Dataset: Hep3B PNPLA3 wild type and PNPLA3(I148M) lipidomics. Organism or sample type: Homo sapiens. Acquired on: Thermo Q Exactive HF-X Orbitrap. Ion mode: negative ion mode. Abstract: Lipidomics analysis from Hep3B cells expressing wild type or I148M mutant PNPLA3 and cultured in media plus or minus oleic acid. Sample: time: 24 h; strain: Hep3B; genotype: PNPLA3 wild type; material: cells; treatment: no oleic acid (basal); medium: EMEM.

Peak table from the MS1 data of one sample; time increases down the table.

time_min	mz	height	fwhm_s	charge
18.61	685.464	4.5e4	12	-
18.63	248.945	5.2e4	49	-
18.63	1529.894	4.0e4	17	1
18.64	916.702	1.7e5	39	1
18.64	890.686	1.4e5	25	-
18.64	736.585	1.3e5	130	-
18.64	538.528	9.8e4	97	1
18.64	1461.899	6.3e4	10	1
18.64	812.585	5.2e4	45	-
18.66	1393.914	1.6e5	11	1
18.66	1497.974	1.2e5	14	1
18.66	720.590	5.4e4	97	-
18.66	717.612	3.8e4	25	-
18.67	762.600	1.9e5	99	-
18.67	1435.968	1.4e5	8	1
18.67	795.588	3.9e4	66	-
18.69	1457.945	3.7e4	5	-
18.70	1555.902	8.2e4	10	1
18.70	741.569	4.9e4	54	-
18.70	685.965	4.8e4	9	-
18.71	698.471	1.4e5	9	2
18.71	1623.891	4.5e4	10	1
18.71	1537.931	4.1e4	20	-
18.71	577.556	3.9e4	55	-
18.73	790.655	2.6e5	8	1
18.73	537.525	2.5e5	120	-
18.73	1487.917	1.3e5	9	1
18.73	891.689	7.8e4	21	-
18.73	861.592	7.5e4	81	-
18.73	1011.811	5.0e4	26	1
18.73	1534.923	3.8e4	5	-
18.74	706.673	5.4e4	5	-
18.74	712.638	5.1e4	8	-
18.76	329.233	4.3e4	77	-
18.77	551.541	2.0e5	89	-
18.77	462.322	4.2e4	62	-
18.77	271.228	4.2e4	92	-
18.77	841.627	3.9e4	74	-
18.77	553.502	3.8e4	15	-
18.79	859.587	2.5e5	101	-
18.79	473.282	1.3e5	23	-
18.79	1581.920	7.9e4	12	1
18.79	694.672	5.6e4	4	-
18.79	297.162	5.6e4	20	-
18.79	1559.934	4.1e4	9	-
18.80	1513.933	1.5e5	10	1
18.80	1495.962	8.9e4	11	1
18.80	1507.915	5.8e4	8	1
18.80	820.741	4.9e4	8	-
18.80	966.717	3.8e4	18	1
18.82	711.479	1.6e5	11	2
18.82	715.613	8.0e4	107	1
18.82	795.635	7.1e4	29	-
18.82	227.092	6.5e4	12	-
18.82	808.740	6.4e4	4	-
18.82	727.648	6.1e4	129	-
18.82	840.622	5.8e4	22	-
18.82	1007.897	4.0e4	84	-
18.83	834.756	1.1e5	4	1
18.83	1359.932	5.1e4	13	1
18.83	1649.908	4.6e4	10	1
18.83	736.487	3.9e4	13	2
18.85	856.680	1.2e5	8	-
18.85	1530.914	4.2e4	9	-
18.86	552.544	8.7e4	97	-
18.86	1407.929	4.5e4	11	-
18.86	213.910	4.5e4	50	-
18.88	860.591	1.7e5	90	-
18.89	1471.961	3.5e5	11	1
18.89	1385.948	2.1e5	11	1
18.91	1539.949	1.0e5	10	1
18.91	1607.934	5.3e4	11	1
18.92	724.486	1.1e5	8	2
18.94	727.600	4.9e4	86	-
18.95	1433.944	6.3e4	9	1
18.97	1411.964	3.8e5	10	1
18.97	694.672	4.3e4	5	-
18.98	737.580	1.0e5	134	-
18.98	839.618	9.2e4	83	-
18.98	1461.977	5.1e4	14	1
18.98	967.845	4.9e4	6	1
19.00	1498.978	7.2e4	8	1
19.01	742.632	5.5e4	30	-
19.03	1475.991	3.7e5	24	1
19.03	735.581	2.4e5	132	-
19.03	623.599	5.1e4	44	-
19.03	402.984	3.7e4	17	-
19.04	1437.981	2.9e5	10	1
19.04	249.029	3.7e4	19	-
19.06	1347.932	1.3e5	12	1
19.06	229.144	4.0e4	28	-
19.07	520.910	2.1e5	12	-
19.07	368.961	9.4e4	12	-
19.07	1459.961	5.4e4	11	1
19.07	538.959	4.5e4	10	-
19.09	1395.930	1.1e5	12	1
19.09	248.948	6.1e4	18	-
19.09	1557.922	6.0e4	16	-
19.09	249.036	4.3e4	6	-
19.09	1491.940	4.2e4	15	-
19.10	1421.945	3.0e5	13	1
19.10	1489.932	8.5e4	14	-
19.10	847.759	5.1e4	8	-
19.10	248.891	4.6e4	13	-
19.10	1370.918	4.1e4	15	-
19.12	822.756	2.3e5	5	1
19.12	699.478	9.5e4	8	2
19.12	820.740	8.0e4	5	1
19.12	1625.907	4.0e4	13	-
19.13	1558.925	6.8e4	11	1
19.13	1464.000	5.8e4	5	1
19.13	738.583	4.6e4	130	-
19.13	290.865	4.0e4	47	-
19.15	299.919	3.3e5	116	-
19.15	712.487	1.9e5	10	2
19.15	579.572	1.7e5	89	-
19.15	584.533	1.2e5	73	-
19.15	1583.934	1.0e5	10	1
19.15	513.451	9.1e4	91	1
19.15	1490.938	7.8e4	17	-
19.15	471.404	5.8e4	32	-
19.15	1502.005	5.5e4	18	-
19.15	916.758	5.3e4	5	1
19.15	299.259	4.5e4	17	-
19.15	288.865	4.0e4	18	-
19.16	1515.948	1.8e5	12	1
19.16	846.755	6.3e4	9	-
19.16	695.654	5.7e4	47	-
19.16	1509.929	4.9e4	12	1
19.16	482.335	4.0e4	20	-
19.18	556.501	1.5e5	56	1
19.18	639.593	1.1e5	72	-
19.18	612.564	1.0e5	51	1
19.18	1561.948	4.4e4	10	1
19.18	1532.924	4.1e4	12	-
19.19	713.491	6.4e4	10	-
19.19	1464.925	4.4e4	4	-
19.21	659.454	4.3e4	61	-
19.21	1651.922	4.3e4	9	1
19.21	474.286	3.7e4	24	-
19.24	1535.943	4.1e4	12	1
19.25	725.495	1.2e5	10	2
19.25	481.332	1.2e5	42	-
19.25	566.560	1.0e5	72	-
19.25	1609.950	7.8e4	11	1
19.25	300.920	4.8e4	20	-
19.25	582.531	4.5e4	54	-
19.25	1678.943	3.8e4	8	-
19.26	528.470	1.6e5	90	-
19.26	1541.963	1.6e5	11	1
19.26	667.624	6.7e4	69	-
19.26	610.561	5.5e4	77	-
19.28	583.530	2.3e5	93	-
19.28	862.686	6.2e4	5	-
19.28	243.160	4.0e4	38	-
19.29	708.688	7.7e4	4	-
19.31	1387.963	9.6e4	10	1
19.31	1294.125	6.4e4	5	1
19.31	313.238	5.3e4	5	-
19.32	1413.979	2.4e5	11	1
19.32	580.575	7.5e4	98	-
19.32	1677.936	4.3e4	14	-
19.37	1478.009	2.5e5	13	1
19.37	1435.960	4.8e4	12	1
19.38	1439.995	2.9e5	10	1
19.38	248.891	6.0e4	5	-
19.40	565.556	2.4e5	85	-
19.40	1415.986	8.1e4	13	-
19.40	248.885	5.8e4	5	-
19.40	1461.976	4.9e4	12	1
19.43	848.771	5.8e4	5	1
19.44	822.756	5.3e4	5	-
19.46	214.398	4.5e4	8	-
19.47	1467.016	5.0e4	9	-
19.47	297.059	4.8e4	51	-
19.49	221.154	5.2e4	88	-
19.50	1375.963	2.9e5	12	1
19.50	1592.374	6.1e4	4	1
19.51	1349.947	6.4e4	15	1
19.51	1466.010	4.9e4	11	-
19.51	239.129	3.9e4	110	-
19.51	1492.952	3.9e4	11	-
19.53	995.876	2.1e5	5	1
19.53	975.907	4.9e4	4	1
19.53	1063.863	4.3e4	5	1
19.54	700.487	5.5e4	6	-
19.57	1585.948	4.9e4	12	1
19.57	1491.949	4.8e4	16	-
19.57	1013.825	4.8e4	25	1
19.59	1518.967	8.7e4	12	1
19.59	236.105	6.8e4	127	-
19.59	369.337	3.9e4	25	-
19.60	1475.992	2.3e5	12	1
19.60	713.996	6.2e4	16	-
19.63	1611.964	4.0e4	11	1
19.63	587.471	3.7e4	88	-
19.65	555.498	3.4e5	96	-
19.65	229.905	6.4e4	68	-
19.66	1517.962	8.6e4	15	-
19.66	726.502	8.1e4	10	2
19.66	569.514	7.5e4	35	-
19.66	1543.978	6.3e4	14	1
19.66	248.932	4.3e4	18	-
19.66	761.604	4.0e4	109	-
19.68	214.395	9.6e4	14	-
19.68	713.494	7.9e4	17	-
19.68	248.984	6.7e4	11	-
19.68	336.941	5.5e4	8	-
19.68	464.955	4.3e4	11	-
19.68	302.829	3.8e4	66	-
19.68	581.138	3.8e4	113	-
19.69	848.771	1.8e5	4	1
19.69	248.884	1.7e5	6	-
19.69	250.108	1.0e5	8	-
19.69	247.820	9.5e4	8	-
19.69	248.936	6.9e4	10	-
19.69	218.877	6.1e4	44	-
19.69	357.011	4.8e4	11	-
19.69	436.877	4.6e4	13	-
19.69	431.030	3.7e4	14	-
19.71	286.027	1.9e5	12	-
19.71	204.970	1.7e5	10	-
19.71	514.893	1.4e5	14	-
19.71	430.929	6.7e4	6	-
19.71	472.917	5.4e4	8	-
19.71	488.893	5.2e4	12	-
19.71	462.879	4.6e4	11	-
19.71	919.719	4.2e4	11	-
19.71	625.577	3.7e4	17	-
19.71	298.957	3.7e4	11	-
19.72	446.905	2.0e5	14	-
19.72	407.168	9.7e4	20	-
19.72	468.896	9.3e4	14	-
19.72	404.929	9.1e4	7	-
19.72	1416.998	7.6e4	11	1
19.72	1481.026	7.3e4	11	-
19.72	1389.978	5.9e4	11	1
19.72	373.049	4.9e4	13	-
19.72	330.993	4.6e4	10	-
19.72	285.031	4.0e4	38	-
19.72	265.950	3.9e4	10	-
19.72	876.801	3.8e4	3	-
19.73	430.069	1.0e5	35	-
19.73	594.591	9.7e4	98	-
19.73	556.880	5.3e4	32	-
19.73	369.964	4.8e4	10	-
19.73	532.942	4.5e4	8	-
19.73	315.254	4.1e4	88	-
19.75	249.031	1.8e5	12	-
19.75	374.906	1.1e5	13	-
19.75	214.399	6.5e4	5	-
19.76	248.891	1.2e5	13	-
19.76	1415.994	8.9e4	13	-
19.76	918.717	6.0e4	17	-
19.76	444.057	4.1e4	9	-
19.78	1442.009	1.0e5	16	1
19.78	457.388	7.2e4	21	-
19.78	510.881	6.5e4	34	-
19.79	280.898	4.2e4	25	-
19.82	1294.126	7.2e4	7	1
19.82	572.853	3.8e4	25	-
19.82	692.855	3.8e4	26	-
19.84	724.873	6.1e4	20	-
19.84	944.733	4.3e4	27	-
19.84	674.934	4.3e4	11	-
19.84	462.322	4.0e4	28	-
19.85	843.592	4.6e4	20	1
19.88	798.606	8.8e4	9	-
19.88	777.633	4.4e4	8	-
19.88	776.545	3.9e4	12	-
19.88	248.936	3.8e4	4	-
19.90	793.629	1.2e5	12	-
19.90	769.570	4.5e4	7	-
19.91	226.911	3.9e4	25	-
19.93	1406.002	2.5e5	12	1
19.94	1457.028	1.5e5	17	1
19.96	1430.009	3.7e5	13	1
19.96	1493.964	5.3e4	9	1
19.97	248.887	1.5e5	12	-
19.97	500.438	1.1e5	77	-
19.97	1377.977	7.7e4	12	1
19.97	624.868	4.7e4	33	-
19.99	249.029	1.2e5	12	-
19.99	485.420	8.5e4	28	-
19.99	540.905	4.3e4	11	-
19.99	597.545	4.3e4	70	-
20.00	714.623	4.8e4	26	-
20.00	248.993	4.5e4	27	-
20.01	611.561	1.6e5	73	-
20.01	1482.034	3.7e4	21	1
20.05	763.604	5.7e4	24	-
20.08	797.602	1.9e5	9	-
20.08	688.957	3.8e4	12	-
20.09	813.597	3.5e5	11	1
20.09	859.588	1.1e5	9	1
20.09	719.586	8.5e4	10	1
20.09	794.632	5.7e4	24	-
20.09	300.096	4.0e4	41	-
20.09	769.571	3.8e4	7	-
20.11	214.399	6.8e4	8	-
20.11	572.924	4.3e4	14	-
20.12	604.872	6.2e4	17	-
20.12	364.879	4.5e4	14	-
20.12	672.859	3.8e4	32	-
20.13	274.977	1.8e5	34	-
20.13	588.897	1.5e5	33	-
20.13	498.917	5.2e4	4	2
20.13	606.947	5.0e4	26	-
20.13	578.868	4.9e4	17	-
20.13	273.980	4.8e4	36	-
20.13	942.849	4.4e4	4	-
20.15	504.936	2.7e5	15	1
20.15	593.588	1.9e5	105	-
20.15	536.883	1.6e5	8	-
20.15	656.885	1.2e5	13	-
20.15	442.894	1.1e5	18	-
20.15	538.959	9.5e4	34	-
20.15	582.880	8.3e4	5	-
20.15	288.140	6.0e4	33	-
20.15	376.903	5.2e4	4	-
20.15	464.955	4.7e4	7	-
20.15	410.951	4.2e4	6	-
20.15	352.988	3.8e4	17	-
20.16	452.923	3.8e5	19	-
20.16	400.909	1.5e5	6	-
20.16	306.919	1.4e5	8	-
20.16	248.891	1.2e5	12	-
20.16	470.972	9.5e4	16	-
20.16	436.949	8.8e4	16	-
20.16	608.607	7.2e4	87	-
20.16	308.916	6.9e4	4	-
20.16	367.960	5.4e4	8	-
20.16	401.926	5.0e4	4	-
20.16	1418.008	4.3e4	15	1
20.16	436.877	4.3e4	3	-
20.16	300.902	3.8e4	5	-
20.16	504.865	3.8e4	15	-
20.16	553.502	3.8e4	43	-
20.18	249.032	2.6e5	18	-
20.18	248.884	1.4e5	7	-
20.18	348.954	1.3e5	7	-
20.18	402.984	1.2e5	7	-
20.18	248.993	8.5e4	25	-
20.18	435.894	5.3e4	5	-
20.18	249.204	4.8e4	10	-
20.18	396.968	4.6e4	5	-
20.18	223.028	4.4e4	10	-
20.18	265.950	3.9e4	6	-
20.18	240.928	3.9e4	7	-
20.19	330.993	5.4e4	16	-
20.19	925.750	5.4e4	4	-
20.19	303.913	4.9e4	16	-
20.19	248.713	4.8e4	7	-
20.19	280.966	4.1e4	28	-
20.19	269.212	4.1e4	46	-
20.19	372.902	4.0e4	46	-
20.22	901.750	3.1e5	6	1
20.22	404.929	9.5e4	15	1
20.22	856.763	5.3e4	4	-
20.24	362.941	1.5e5	26	-
20.24	225.007	8.0e4	8	-
20.24	215.005	5.2e4	12	-
20.24	228.963	4.8e4	14	-
20.25	226.966	2.7e5	13	-
20.25	849.719	2.2e5	5	1
20.25	288.936	5.7e4	14	-
20.25	268.954	4.4e4	10	-
20.25	257.052	3.7e4	5	-
20.27	336.941	8.1e4	11	-
20.27	299.026	4.5e4	5	-
20.27	285.908	3.9e4	12	-
20.28	927.765	1.3e5	5	1
20.28	977.780	7.4e4	5	1
20.28	328.998	4.6e4	8	-
20.28	371.045	4.5e4	10	-
20.28	497.439	4.0e4	77	-
20.30	317.951	9.3e4	10	-
20.30	371.901	5.8e4	13	-
20.31	250.964	3.6e5	35	-
20.31	204.970	1.8e5	33	-
20.31	621.619	1.5e5	115	-
20.31	607.603	1.5e5	124	-
20.31	247.820	9.3e4	21	-
20.31	294.179	6.7e4	16	-
20.31	429.150	6.0e4	13	-
20.31	207.088	5.6e4	24	-
20.31	266.932	5.6e4	13	-
20.31	231.985	5.0e4	12	-
20.33	378.918	3.3e5	35	-
20.33	394.892	4.5e4	16	-
20.33	462.879	3.7e4	8	-
20.34	385.939	2.8e5	23	-
20.34	430.928	6.6e4	22	-
20.34	522.914	6.2e4	21	-
20.34	380.960	4.2e4	9	-
20.34	723.685	4.1e4	25	-
20.34	482.335	4.0e4	28	-
20.34	387.102	3.9e4	15	-
20.36	306.919	1.9e5	22	-
20.36	436.949	1.1e5	22	-
